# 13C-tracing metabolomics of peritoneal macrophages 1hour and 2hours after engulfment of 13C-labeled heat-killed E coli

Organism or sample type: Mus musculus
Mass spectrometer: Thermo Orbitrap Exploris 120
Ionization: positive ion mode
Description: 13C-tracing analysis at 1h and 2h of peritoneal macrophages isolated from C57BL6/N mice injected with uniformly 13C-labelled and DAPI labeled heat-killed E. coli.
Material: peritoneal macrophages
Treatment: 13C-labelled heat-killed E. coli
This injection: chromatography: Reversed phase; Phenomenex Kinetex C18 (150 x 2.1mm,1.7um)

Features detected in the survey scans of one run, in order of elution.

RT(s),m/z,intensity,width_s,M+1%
37,276.836,7.2e4,2,-
37,484.741,6.4e4,2,-
37,556.742,5.6e4,2,-
37,464.803,5.5e4,3,-
37,500.780,5.3e4,2,-
37,132.077,7.0e5,2,-
37,74.060,4.7e5,1,-
37,203.053,2.4e5,2,-
37,462.806,1.9e5,3,-
37,507.888,1.9e5,4,-
37,647.832,1.0e5,3,-
37,502.825,8.8e4,5,-
37,244.896,8.7e4,3,-
37,623.805,8.3e4,2,-
37,522.762,8.2e4,2,-
37,398.840,6.1e4,4,-
37,681.764,4.7e4,2,-
38,447.932,4.8e5,4,-
38,505.891,2.6e5,4,-
38,589.873,1.5e5,4,-
38,565.846,1.2e5,2,-
38,563.849,1.0e5,4,-
38,300.863,9.9e4,4,-
38,223.064,9.6e4,4,-
38,277.176,7.2e4,1,-
38,591.870,5.8e4,4,-
38,707.788,5.2e4,1,-
38,116.071,6.9e5,1,-
38,417.002,5.5e5,2,13
38,438.984,3.9e5,2,9
38,558.943,1.8e5,2,-
38,146.118,1.7e5,1,-
38,449.929,1.6e5,4,-
38,496.943,1.3e5,2,-
38,616.902,1.3e5,2,-
38,147.113,1.1e5,1,-
38,678.902,9.5e4,2,-
38,651.873,9.2e4,4,-
38,554.902,8.8e4,2,-
38,556.899,8.6e4,1,-
